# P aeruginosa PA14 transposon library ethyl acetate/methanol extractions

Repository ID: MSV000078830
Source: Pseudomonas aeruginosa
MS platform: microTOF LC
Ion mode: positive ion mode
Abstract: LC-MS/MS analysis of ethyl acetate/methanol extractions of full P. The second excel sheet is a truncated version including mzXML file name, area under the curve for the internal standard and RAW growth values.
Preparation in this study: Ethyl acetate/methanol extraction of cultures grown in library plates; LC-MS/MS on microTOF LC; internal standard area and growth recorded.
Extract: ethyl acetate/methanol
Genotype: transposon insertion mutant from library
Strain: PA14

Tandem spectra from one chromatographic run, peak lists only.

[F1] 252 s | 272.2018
| m/z | rel. int. |
|---|---|
| 146.066 | 14 |
| 158.057 | 36 |
| 159.068 | 440 |
| 160.075 | 69 |
| 162.054 | 12 |
| 168.080 | 33 |
| 169.087 | 18 |
| 172.076 | 175 |
| 173.082 | 65 |
| 175.063 | 19 |
| 183.067 | 9 |
| 184.077 | 210 |
| 185.082 | 158 |
| 186.090 | 74 |
| 187.095 | 10 |
| 188.072 | 10 |
| 198.091 | 37 |
| 200.105 | 13 |
| 270.186 | 383 |
| 272.202 | 999 |

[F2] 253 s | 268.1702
| m/z | rel. int. |
|---|---|
| 105.068 | 26 |
| 130.064 | 35 |
| 143.074 | 30 |
| 145.047 | 29 |
| 154.065 | 22 |
| 158.052 | 26 |
| 159.068 | 724 |
| 160.075 | 59 |
| 167.066 | 23 |
| 168.080 | 181 |
| 172.075 | 380 |
| 173.084 | 147 |
| 183.067 | 22 |
| 184.077 | 999 |
| 185.084 | 653 |
| 186.092 | 74 |
| 196.073 | 29 |
| 198.094 | 109 |
| 199.097 | 65 |
| 200.103 | 52 |
| 210.088 | 35 |
| 211.086 | 21 |
| 212.114 | 62 |
| 214.134 | 23 |
| 228.132 | 21 |
| 268.167 | 41 |

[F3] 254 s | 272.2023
| m/z | rel. int. |
|---|---|
| 130.065 | 22 |
| 147.066 | 17 |
| 158.061 | 45 |
| 159.068 | 596 |
| 160.072 | 97 |
| 162.054 | 28 |
| 168.082 | 50 |
| 172.076 | 283 |
| 173.081 | 68 |
| 175.064 | 28 |
| 183.063 | 12 |
| 184.076 | 318 |
| 185.083 | 192 |
| 186.089 | 126 |
| 187.097 | 17 |
| 198.089 | 54 |
| 200.109 | 16 |
| 212.105 | 16 |
| 270.186 | 378 |
| 272.202 | 999 |

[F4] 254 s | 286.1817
| m/z | rel. int. |
|---|---|
| 120.045 | 27 |
| 145.054 | 56 |
| 146.063 | 35 |
| 147.072 | 35 |
| 158.059 | 150 |
| 159.067 | 383 |
| 160.072 | 79 |
| 162.055 | 205 |
| 168.081 | 26 |
| 170.060 | 22 |
| 172.076 | 215 |
| 173.080 | 42 |
| 174.057 | 32 |
| 175.061 | 225 |
| 176.070 | 81 |
| 180.080 | 37 |
| 183.066 | 172 |
| 184.077 | 273 |
| 185.081 | 116 |
| 186.086 | 192 |
| 187.063 | 36 |
| 188.071 | 71 |
| 196.074 | 27 |
| 198.091 | 435 |
| 199.099 | 117 |
| 200.077 | 36 |
| 201.077 | 36 |
| 202.087 | 44 |
| 212.108 | 119 |
| 214.123 | 33 |
| 224.107 | 22 |
| 226.123 | 63 |
| 240.142 | 40 |
| 270.179 | 26 |
| 284.203 | 39 |
| 286.181 | 999 |

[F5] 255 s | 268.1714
| m/z | rel. int. |
|---|---|
| 120.045 | 66 |
| 158.062 | 30 |
| 159.068 | 624 |
| 160.072 | 84 |
| 168.081 | 141 |
| 169.080 | 27 |
| 170.053 | 40 |
| 172.077 | 334 |
| 173.079 | 50 |
| 183.072 | 24 |
| 184.076 | 999 |
| 185.083 | 779 |
| 186.090 | 199 |
| 196.066 | 23 |
| 197.074 | 29 |
| 198.092 | 114 |
| 199.102 | 32 |
| 204.890 | 23 |
| 210.087 | 32 |
| 268.170 | 43 |

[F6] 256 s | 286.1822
| m/z | rel. int. |
|---|---|
| 104.051 | 45 |
| 130.067 | 58 |
| 145.047 | 24 |
| 146.059 | 89 |
| 154.069 | 22 |
| 156.082 | 34 |
| 158.061 | 158 |
| 159.069 | 464 |
| 160.075 | 75 |
| 162.054 | 280 |
| 163.058 | 28 |
| 168.083 | 36 |
| 172.075 | 204 |
| 173.081 | 47 |
| 174.059 | 34 |
| 175.062 | 262 |
| 176.073 | 74 |
| 183.067 | 197 |
| 184.076 | 505 |
| 185.082 | 156 |
| 186.083 | 155 |
| 187.062 | 38 |
| 188.071 | 70 |
| 189.073 | 31 |
| 196.073 | 46 |
| 198.091 | 556 |
| 199.097 | 90 |
| 202.089 | 57 |
| 210.094 | 32 |
| 212.106 | 179 |
| 226.121 | 76 |
| 240.140 | 80 |
| 268.164 | 35 |
| 270.194 | 23 |
| 284.204 | 107 |
| 286.180 | 999 |

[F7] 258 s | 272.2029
| m/z | rel. int. |
|---|---|
| 158.059 | 14 |
| 159.069 | 324 |
| 160.073 | 55 |
| 168.080 | 42 |
| 172.077 | 201 |
| 173.082 | 35 |
| 175.065 | 14 |
| 184.076 | 212 |
| 185.083 | 145 |
| 186.089 | 56 |
| 187.095 | 10 |
| 198.092 | 18 |
| 199.096 | 8 |
| 270.187 | 368 |
| 272.203 | 999 |

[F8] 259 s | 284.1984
| m/z | rel. int. |
|---|---|
| 118.069 | 53 |
| 128.066 | 50 |
| 129.070 | 93 |
| 130.067 | 60 |
| 134.064 | 54 |
| 146.063 | 135 |
| 158.061 | 287 |
| 159.069 | 731 |
| 160.075 | 92 |
| 162.060 | 175 |
| 170.099 | 56 |
| 171.070 | 62 |
| 172.075 | 385 |
| 173.084 | 108 |
| 174.061 | 108 |
| 175.061 | 488 |
| 176.071 | 96 |
| 183.069 | 387 |
| 184.076 | 650 |
| 185.083 | 327 |
| 186.059 | 337 |
| 187.063 | 80 |
| 188.070 | 66 |
| 189.079 | 51 |
| 196.075 | 122 |
| 198.093 | 999 |
| 199.092 | 184 |
| 200.092 | 98 |
| 202.093 | 93 |
| 210.091 | 120 |
| 212.102 | 281 |
| 226.130 | 119 |
| 240.138 | 72 |
| 241.136 | 66 |
| 268.173 | 164 |
| 269.176 | 54 |

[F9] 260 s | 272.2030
| m/z | rel. int. |
|---|---|
| 130.065 | 19 |
| 158.059 | 13 |
| 159.069 | 312 |
| 160.072 | 62 |
| 168.082 | 36 |
| 169.083 | 8 |
| 172.076 | 192 |
| 173.080 | 40 |
| 174.085 | 8 |
| 175.066 | 9 |
| 184.076 | 260 |
| 185.082 | 161 |
| 186.089 | 62 |
| 187.094 | 10 |
| 198.092 | 24 |
| 199.096 | 13 |
| 270.187 | 334 |
| 272.203 | 999 |

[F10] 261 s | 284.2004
| m/z | rel. int. |
|---|---|
| 129.068 | 77 |
| 130.068 | 116 |
| 144.043 | 145 |
| 146.060 | 201 |
| 154.065 | 114 |
| 156.078 | 76 |
| 158.061 | 351 |
| 159.069 | 866 |
| 160.075 | 267 |
| 162.054 | 462 |
| 167.074 | 70 |
| 171.067 | 81 |
| 172.076 | 538 |
| 174.053 | 185 |
| 175.063 | 334 |
| 176.071 | 227 |
| 181.090 | 85 |
| 183.070 | 215 |
| 184.076 | 964 |
| 185.086 | 390 |
| 186.061 | 208 |
| 188.068 | 213 |
| 189.078 | 80 |
| 196.073 | 82 |
| 197.085 | 105 |
| 198.092 | 999 |
| 199.102 | 93 |
| 200.076 | 101 |
| 201.074 | 117 |
| 202.084 | 68 |
| 212.108 | 301 |
| 214.127 | 117 |
| 226.124 | 160 |
| 240.142 | 197 |
| 268.172 | 92 |
| 284.202 | 686 |

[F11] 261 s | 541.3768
| m/z | rel. int. |
|---|---|
| 160.080 | 24 |
| 172.082 | 22 |
| 183.069 | 21 |
| 194.070 | 26 |
| 270.185 | 999 |
| 271.190 | 219 |
| 272.201 | 710 |
| 273.205 | 97 |
| 286.183 | 43 |
| 299.849 | 30 |
| 301.717 | 39 |
| 368.971 | 23 |

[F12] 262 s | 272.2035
| m/z | rel. int. |
|---|---|
| 130.067 | 7 |
| 145.051 | 7 |
| 158.061 | 17 |
| 159.069 | 281 |
| 160.073 | 50 |
| 161.079 | 6 |
| 168.082 | 31 |
| 169.084 | 6 |
| 172.076 | 164 |
| 173.082 | 44 |
| 175.064 | 11 |
| 184.076 | 255 |
| 185.082 | 128 |
| 186.089 | 67 |
| 187.094 | 10 |
| 198.091 | 19 |
| 199.096 | 7 |
| 270.187 | 281 |
| 272.203 | 999 |

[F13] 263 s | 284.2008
| m/z | rel. int. |
|---|---|
| 77.041 | 38 |
| 122.057 | 37 |
| 130.067 | 39 |
| 132.045 | 85 |
| 145.047 | 41 |
| 146.058 | 54 |
| 156.083 | 129 |
| 158.064 | 144 |
| 159.068 | 999 |
| 160.075 | 114 |
| 162.052 | 218 |
| 169.078 | 43 |
| 170.053 | 52 |
| 171.065 | 75 |
| 172.076 | 321 |
| 173.085 | 65 |
| 174.054 | 113 |
| 175.062 | 212 |
| 176.074 | 52 |
| 183.071 | 296 |
| 184.075 | 818 |
| 185.085 | 340 |
| 186.063 | 437 |
| 188.067 | 78 |
| 198.090 | 733 |
| 199.094 | 144 |
| 202.087 | 100 |
| 210.093 | 71 |
| 212.110 | 180 |
| 216.097 | 39 |
| 226.124 | 97 |
| 240.139 | 100 |
| 254.160 | 41 |
| 268.172 | 61 |
| 278.957 | 37 |
| 284.204 | 402 |

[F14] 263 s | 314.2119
| m/z | rel. int. |
|---|---|
| 72.083 | 94 |
| 115.055 | 92 |
| 123.994 | 120 |
| 132.049 | 80 |
| 142.061 | 89 |
| 147.042 | 74 |
| 151.112 | 80 |
| 156.081 | 97 |
| 158.063 | 332 |
| 159.070 | 412 |
| 160.080 | 280 |
| 172.079 | 352 |
| 174.049 | 169 |
| 175.067 | 109 |
| 176.040 | 83 |
| 184.077 | 235 |
| 185.075 | 129 |
| 188.064 | 198 |
| 196.077 | 103 |
| 198.088 | 218 |
| 199.083 | 89 |
| 203.087 | 94 |
| 216.104 | 103 |
| 226.125 | 77 |
| 227.091 | 86 |
| 237.930 | 135 |
| 240.137 | 74 |
| 244.134 | 97 |
| 245.061 | 86 |
| 249.915 | 77 |
| 263.113 | 80 |
| 272.198 | 86 |
| 296.203 | 120 |
| 296.339 | 86 |
| 298.210 | 135 |
| 314.208 | 999 |

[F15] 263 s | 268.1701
| m/z | rel. int. |
|---|---|
| 158.060 | 29 |
| 159.068 | 308 |
| 160.075 | 23 |
| 168.080 | 154 |
| 170.053 | 29 |
| 172.076 | 175 |
| 173.085 | 32 |
| 184.075 | 999 |
| 185.084 | 639 |
| 186.090 | 208 |
| 198.091 | 83 |

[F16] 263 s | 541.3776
| m/z | rel. int. |
|---|---|
| 173.084 | 21 |
| 184.070 | 21 |
| 185.084 | 23 |
| 186.095 | 26 |
| 233.059 | 21 |
| 268.173 | 21 |
| 270.187 | 999 |
| 271.188 | 171 |
| 272.099 | 27 |
| 272.201 | 904 |
| 273.204 | 92 |
| 274.214 | 22 |
| 284.209 | 22 |
| 401.201 | 24 |
| 417.042 | 27 |

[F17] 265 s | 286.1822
| m/z | rel. int. |
|---|---|
| 116.051 | 31 |
| 130.065 | 33 |
| 132.046 | 27 |
| 144.046 | 29 |
| 145.051 | 41 |
| 146.061 | 103 |
| 156.079 | 71 |
| 158.059 | 184 |
| 159.068 | 706 |
| 160.073 | 141 |
| 162.054 | 223 |
| 170.068 | 25 |
| 171.068 | 41 |
| 172.075 | 241 |
| 173.082 | 49 |
| 174.054 | 62 |
| 175.063 | 161 |
| 176.071 | 82 |
| 183.068 | 199 |
| 184.075 | 483 |
| 185.081 | 177 |
| 186.083 | 215 |
| 188.069 | 85 |
| 197.084 | 30 |
| 198.092 | 659 |
| 199.096 | 103 |
| 200.104 | 38 |
| 202.085 | 36 |
| 212.106 | 114 |
| 214.122 | 54 |
| 226.123 | 73 |
| 240.139 | 119 |
| 268.170 | 35 |
| 270.185 | 27 |
| 284.198 | 47 |
| 286.181 | 999 |

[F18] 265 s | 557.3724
| m/z | rel. int. |
|---|---|
| 146.054 | 29 |
| 159.049 | 34 |
| 172.087 | 22 |
| 175.060 | 43 |
| 184.070 | 34 |
| 185.079 | 31 |
| 186.091 | 35 |
| 240.137 | 22 |
| 245.171 | 25 |
| 270.185 | 999 |
| 270.883 | 23 |
| 270.974 | 33 |
| 271.185 | 269 |
| 271.754 | 32 |
| 272.200 | 683 |
| 273.207 | 218 |
| 274.199 | 28 |
| 276.026 | 31 |
| 286.184 | 984 |
| 287.183 | 323 |
| 288.195 | 673 |
| 289.182 | 26 |
| 296.196 | 46 |
| 298.216 | 65 |
| 306.073 | 26 |
| 313.940 | 32 |
| 323.212 | 41 |
| 342.963 | 34 |
| 346.181 | 32 |
| 361.188 | 27 |
| 407.207 | 33 |
| 408.288 | 38 |
| 459.161 | 36 |
| 517.187 | 23 |
| 555.202 | 34 |

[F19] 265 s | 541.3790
| m/z | rel. int. |
|---|---|
| 270.186 | 999 |
| 271.187 | 272 |
| 272.200 | 816 |
| 273.204 | 76 |
| 274.216 | 20 |
| 286.180 | 48 |
| 426.506 | 21 |

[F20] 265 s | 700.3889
| m/z | rel. int. |
|---|---|
| 211.131 | 33 |
| 217.110 | 35 |
| 275.000 | 38 |
| 284.198 | 62 |
| 285.209 | 36 |
| 286.180 | 999 |
| 287.189 | 120 |
| 288.194 | 365 |
| 289.200 | 83 |
| 290.204 | 33 |
| 337.016 | 31 |
| 344.038 | 33 |
| 350.428 | 36 |
| 356.154 | 54 |
| 438.195 | 35 |
| 439.210 | 35 |
| 510.238 | 26 |
| 526.228 | 26 |
| 547.882 | 42 |

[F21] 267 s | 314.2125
| m/z | rel. int. |
|---|---|
| 98.978 | 50 |
| 146.060 | 57 |
| 147.058 | 55 |
| 158.053 | 247 |
| 159.070 | 311 |
| 160.087 | 64 |
| 162.057 | 181 |
| 163.061 | 53 |
| 172.076 | 208 |
| 173.083 | 71 |
| 175.064 | 112 |
| 176.078 | 78 |
| 184.075 | 178 |
| 185.083 | 50 |
| 186.085 | 130 |
| 188.068 | 53 |
| 196.073 | 91 |
| 198.092 | 117 |
| 202.085 | 110 |
| 203.024 | 55 |
| 209.080 | 59 |
| 212.101 | 66 |
| 212.969 | 55 |
| 216.097 | 119 |
| 222.088 | 103 |
| 226.129 | 94 |
| 230.119 | 71 |
| 248.938 | 57 |
| 256.262 | 59 |
| 263.113 | 107 |
| 266.953 | 71 |
| 272.196 | 62 |
| 278.191 | 50 |
| 296.204 | 240 |
| 312.199 | 55 |
| 314.212 | 999 |

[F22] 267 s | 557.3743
| m/z | rel. int. |
|---|---|
| 159.073 | 52 |
| 162.054 | 74 |
| 171.144 | 65 |
| 172.071 | 94 |
| 185.083 | 46 |
| 198.095 | 52 |
| 263.124 | 76 |
| 270.186 | 999 |
| 271.186 | 131 |
| 272.202 | 838 |
| 273.209 | 205 |
| 279.085 | 72 |
| 284.200 | 46 |
| 285.209 | 44 |
| 286.181 | 465 |
| 287.190 | 85 |
| 288.196 | 419 |
| 289.192 | 96 |
| 290.204 | 46 |
| 298.207 | 76 |
| 300.026 | 55 |
| 309.966 | 70 |
| 310.179 | 68 |
| 331.225 | 48 |
| 426.835 | 65 |
| 506.832 | 52 |

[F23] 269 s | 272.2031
| m/z | rel. int. |
|---|---|
| 130.063 | 8 |
| 145.053 | 9 |
| 146.058 | 8 |
| 147.068 | 8 |
| 158.060 | 16 |
| 159.068 | 340 |
| 160.071 | 48 |
| 168.081 | 52 |
| 169.084 | 7 |
| 172.076 | 210 |
| 173.081 | 36 |
| 175.062 | 25 |
| 184.076 | 278 |
| 185.082 | 162 |
| 186.088 | 73 |
| 188.074 | 12 |
| 198.090 | 21 |
| 270.186 | 289 |
| 272.203 | 999 |

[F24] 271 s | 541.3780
| m/z | rel. int. |
|---|---|
| 270.186 | 561 |
| 271.189 | 103 |
| 272.202 | 999 |
| 273.203 | 146 |

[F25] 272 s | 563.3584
| m/z | rel. int. |
|---|---|
| 159.065 | 70 |
| 259.086 | 95 |
| 262.132 | 73 |
| 270.184 | 117 |
| 272.202 | 578 |
| 273.203 | 798 |
| 274.205 | 172 |
| 288.191 | 519 |
| 289.199 | 750 |
| 290.199 | 55 |
| 291.214 | 110 |
| 292.163 | 165 |
| 293.165 | 77 |
| 294.184 | 999 |
| 296.189 | 124 |
| 320.912 | 70 |
| 346.287 | 73 |
| 365.660 | 88 |
| 388.092 | 124 |
| 497.191 | 99 |

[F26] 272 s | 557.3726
| m/z | rel. int. |
|---|---|
| 217.082 | 21 |
| 249.874 | 25 |
| 270.187 | 332 |
| 271.193 | 74 |
| 272.200 | 999 |
| 273.205 | 129 |
| 284.202 | 51 |
| 285.207 | 44 |
| 286.191 | 47 |
| 288.069 | 30 |
| 288.194 | 473 |
| 289.201 | 70 |
| 354.856 | 21 |
| 536.262 | 23 |

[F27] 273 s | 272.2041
| m/z | rel. int. |
|---|---|
| 130.065 | 9 |
| 146.061 | 9 |
| 158.060 | 18 |
| 159.069 | 291 |
| 160.071 | 53 |
| 168.080 | 15 |
| 169.083 | 6 |
| 172.076 | 185 |
| 173.081 | 35 |
| 175.062 | 9 |
| 184.076 | 120 |
| 185.082 | 66 |
| 186.089 | 48 |
| 187.092 | 9 |
| 198.092 | 7 |
| 270.187 | 108 |
| 272.203 | 999 |

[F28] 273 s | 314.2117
| m/z | rel. int. |
|---|---|
| 115.048 | 41 |
| 120.044 | 44 |
| 130.067 | 38 |
| 146.065 | 39 |
| 158.059 | 67 |
| 159.069 | 429 |
| 160.077 | 151 |
| 161.073 | 47 |
| 162.054 | 56 |
| 163.053 | 36 |
| 172.076 | 249 |
| 173.080 | 51 |
| 174.078 | 49 |
| 175.060 | 130 |
| 176.068 | 85 |
| 177.073 | 57 |
| 184.073 | 146 |
| 185.083 | 51 |
| 186.078 | 39 |
| 188.072 | 96 |
| 190.077 | 36 |
| 196.073 | 33 |
| 197.086 | 43 |
| 199.091 | 52 |
| 200.104 | 60 |
| 201.057 | 36 |
| 202.080 | 35 |
| 212.107 | 52 |
| 216.099 | 45 |
| 223.067 | 34 |
| 230.116 | 55 |
| 238.126 | 37 |
| 296.197 | 111 |
| 297.206 | 41 |
| 312.189 | 70 |
| 314.210 | 999 |

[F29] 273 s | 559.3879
| m/z | rel. int. |
|---|---|
| 159.068 | 37 |
| 162.054 | 22 |
| 185.083 | 49 |
| 202.978 | 24 |
| 210.105 | 27 |
| 263.155 | 21 |
| 270.186 | 414 |
| 271.184 | 113 |
| 272.201 | 999 |
| 273.200 | 180 |
| 274.198 | 34 |
| 286.189 | 34 |
| 288.195 | 979 |
| 289.201 | 209 |
| 290.219 | 25 |
| 298.207 | 24 |
| 339.031 | 27 |

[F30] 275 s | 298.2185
| m/z | rel. int. |
|---|---|
| 130.064 | 15 |
| 145.053 | 31 |
| 146.064 | 13 |
| 158.062 | 13 |
| 159.068 | 331 |
| 160.075 | 49 |
| 161.073 | 9 |
| 162.053 | 7 |
| 172.076 | 309 |
| 173.080 | 89 |
| 183.066 | 13 |
| 184.075 | 36 |
| 185.082 | 11 |
| 186.090 | 30 |
| 187.097 | 12 |
| 196.074 | 9 |
| 198.093 | 34 |
| 199.100 | 26 |
| 200.104 | 12 |
| 210.092 | 11 |
| 211.098 | 8 |
| 225.110 | 8 |
| 226.114 | 8 |
| 296.202 | 41 |
| 298.217 | 999 |

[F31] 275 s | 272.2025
| m/z | rel. int. |
|---|---|
| 130.063 | 15 |
| 145.055 | 6 |
| 146.065 | 9 |
| 158.060 | 13 |
| 159.068 | 284 |
| 160.072 | 52 |
| 168.085 | 8 |
| 169.088 | 6 |
| 172.075 | 142 |
| 173.080 | 32 |
| 174.085 | 11 |
| 175.059 | 51 |
| 176.065 | 9 |
| 177.047 | 7 |
| 184.076 | 209 |
| 185.081 | 101 |
| 186.087 | 36 |
| 188.073 | 14 |
| 198.089 | 12 |
| 199.101 | 10 |
| 270.185 | 224 |
| 272.201 | 999 |

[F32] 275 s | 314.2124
| m/z | rel. int. |
|---|---|
| 116.055 | 36 |
| 130.065 | 35 |
| 146.062 | 45 |
| 147.063 | 32 |
| 158.061 | 75 |
| 159.068 | 459 |
| 160.070 | 147 |
| 162.054 | 188 |
| 170.067 | 31 |
| 172.075 | 267 |
| 173.079 | 58 |
| 174.055 | 76 |
| 175.062 | 158 |
| 176.067 | 74 |
| 177.088 | 41 |
| 183.066 | 63 |
| 184.075 | 149 |
| 185.085 | 44 |
| 188.072 | 121 |
| 189.079 | 38 |
| 196.076 | 84 |
| 198.089 | 40 |
| 199.100 | 44 |
| 202.086 | 62 |
| 203.914 | 34 |
| 210.093 | 60 |
| 212.100 | 85 |
| 216.108 | 44 |
| 224.106 | 42 |
| 228.096 | 39 |
| 230.117 | 43 |
| 244.168 | 31 |
| 245.107 | 30 |
| 296.202 | 72 |
| 312.198 | 45 |
| 314.210 | 999 |

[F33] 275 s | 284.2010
| m/z | rel. int. |
|---|---|
| 120.114 | 50 |
| 146.065 | 137 |
| 147.067 | 50 |
| 159.067 | 605 |
| 160.073 | 85 |
| 161.049 | 50 |
| 168.084 | 50 |
| 172.076 | 226 |
| 173.092 | 70 |
| 174.065 | 74 |
| 175.063 | 999 |
| 176.066 | 113 |
| 183.086 | 54 |
| 184.075 | 431 |
| 185.086 | 78 |
| 186.056 | 681 |
| 188.071 | 194 |
| 189.071 | 28 |
| 198.092 | 172 |
| 199.098 | 155 |
| 200.081 | 118 |
| 201.130 | 67 |
| 202.067 | 115 |
| 203.087 | 41 |
| 212.094 | 70 |
| 213.081 | 74 |
| 214.090 | 59 |
| 216.997 | 50 |
| 270.190 | 61 |
| 284.205 | 971 |

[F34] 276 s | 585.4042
| m/z | rel. int. |
|---|---|
| 151.018 | 54 |
| 159.065 | 71 |
| 172.070 | 83 |
| 245.031 | 51 |
| 248.998 | 56 |
| 270.190 | 42 |
| 271.187 | 95 |
| 272.201 | 228 |
| 288.194 | 235 |
| 296.195 | 429 |
| 297.202 | 42 |
| 298.217 | 999 |
| 299.219 | 367 |
| 314.210 | 279 |
| 317.201 | 59 |
| 360.183 | 78 |
| 461.144 | 51 |

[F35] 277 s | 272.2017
| m/z | rel. int. |
|---|---|
| 92.058 | 12 |
| 130.068 | 9 |
| 145.047 | 20 |
| 146.062 | 14 |
| 147.058 | 7 |
| 158.060 | 21 |
| 159.069 | 327 |
| 160.070 | 68 |
| 161.090 | 8 |
| 168.085 | 42 |
| 169.090 | 7 |
| 172.075 | 150 |
| 173.082 | 28 |
| 174.092 | 7 |
| 175.063 | 67 |
| 176.074 | 8 |
| 176.157 | 11 |
| 184.076 | 240 |
| 185.082 | 116 |
| 186.085 | 63 |
| 187.092 | 8 |
| 188.070 | 14 |
| 189.076 | 9 |
| 193.227 | 12 |
| 198.102 | 9 |
| 199.092 | 20 |
| 212.105 | 7 |
| 214.125 | 25 |
| 231.194 | 9 |
| 251.277 | 7 |
| 268.173 | 9 |
| 270.185 | 295 |
| 270.298 | 8 |
| 272.201 | 999 |

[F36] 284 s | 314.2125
| m/z | rel. int. |
|---|---|
| 130.066 | 44 |
| 132.045 | 60 |
| 146.055 | 64 |
| 158.059 | 139 |
| 159.068 | 534 |
| 160.072 | 401 |
| 162.058 | 172 |
| 172.074 | 256 |
| 173.076 | 147 |
| 174.057 | 92 |
| 175.064 | 98 |
| 176.070 | 118 |
| 183.073 | 70 |
| 184.077 | 525 |
| 185.082 | 151 |
| 186.088 | 113 |
| 188.072 | 125 |
| 189.087 | 46 |
| 196.075 | 94 |
| 197.080 | 32 |
| 198.090 | 139 |
| 200.102 | 38 |
| 202.083 | 59 |
| 209.084 | 55 |
| 210.090 | 56 |
| 212.109 | 50 |
| 216.104 | 44 |
| 224.108 | 80 |
| 226.114 | 28 |
| 227.091 | 35 |
| 240.128 | 28 |
| 268.173 | 28 |
| 296.203 | 69 |
| 297.207 | 27 |
| 312.215 | 42 |
| 314.214 | 999 |

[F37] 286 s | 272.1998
| m/z | rel. int. |
|---|---|
| 118.070 | 41 |
| 159.070 | 255 |
| 160.072 | 102 |
| 161.074 | 24 |
| 162.054 | 28 |
| 168.073 | 25 |
| 170.075 | 19 |
| 172.076 | 100 |
| 173.080 | 71 |
| 175.066 | 128 |
| 184.077 | 184 |
| 185.085 | 285 |
| 186.059 | 85 |
| 187.095 | 43 |
| 188.074 | 51 |
| 200.081 | 27 |
| 200.950 | 42 |
| 246.091 | 24 |
| 254.053 | 19 |
| 270.055 | 30 |
| 270.187 | 218 |
| 272.199 | 999 |

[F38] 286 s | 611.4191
| m/z | rel. int. |
|---|---|
| 97.098 | 35 |
| 112.993 | 37 |
| 147.112 | 41 |
| 159.070 | 47 |
| 162.054 | 35 |
| 174.054 | 22 |
| 197.083 | 36 |
| 205.091 | 29 |
| 216.097 | 40 |
| 288.194 | 36 |
| 296.200 | 104 |
| 298.218 | 999 |
| 299.218 | 171 |
| 311.124 | 28 |
| 312.219 | 27 |
| 313.241 | 38 |
| 314.212 | 773 |
| 315.216 | 163 |
| 379.176 | 36 |
| 407.157 | 31 |
| 449.233 | 28 |
| 543.236 | 24 |
| 563.177 | 34 |

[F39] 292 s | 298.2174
| m/z | rel. int. |
|---|---|
| 92.065 | 10 |
| 121.059 | 11 |
| 130.064 | 22 |
| 145.049 | 15 |
| 158.062 | 27 |
| 159.068 | 313 |
| 160.075 | 43 |
| 168.079 | 38 |
| 172.077 | 208 |
| 173.085 | 44 |
| 174.050 | 11 |
| 175.062 | 32 |
| 183.062 | 25 |
| 184.076 | 126 |
| 185.084 | 98 |
| 186.090 | 89 |
| 188.070 | 9 |
| 190.086 | 12 |
| 196.073 | 14 |
| 198.090 | 35 |
| 199.128 | 15 |
| 200.101 | 9 |
| 200.814 | 10 |
| 202.117 | 9 |
| 210.098 | 17 |
| 211.096 | 19 |
| 224.100 | 10 |
| 225.109 | 13 |
| 228.143 | 13 |
| 235.107 | 11 |
| 240.127 | 10 |
| 242.147 | 11 |
| 245.111 | 11 |
| 257.182 | 14 |
| 296.201 | 106 |
| 298.218 | 999 |

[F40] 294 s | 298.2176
| m/z | rel. int. |
|---|---|
| 97.104 | 11 |
| 145.051 | 21 |
| 146.058 | 17 |
| 156.081 | 19 |
| 158.929 | 11 |
| 159.067 | 484 |
| 160.074 | 57 |
| 161.082 | 13 |
| 168.081 | 26 |
| 169.082 | 16 |
| 172.074 | 265 |
| 173.080 | 30 |
| 174.069 | 16 |
| 175.062 | 34 |
| 176.075 | 12 |
| 183.064 | 24 |
| 184.075 | 246 |
| 185.084 | 184 |
| 186.090 | 95 |
| 187.118 | 13 |
| 188.070 | 19 |
| 196.078 | 18 |
| 197.083 | 15 |
| 198.092 | 51 |
| 199.095 | 18 |
| 210.097 | 41 |
| 211.099 | 21 |
| 214.155 | 10 |
| 218.088 | 10 |
| 226.124 | 20 |
| 228.142 | 10 |
| 254.165 | 10 |
| 296.202 | 63 |
| 298.217 | 999 |
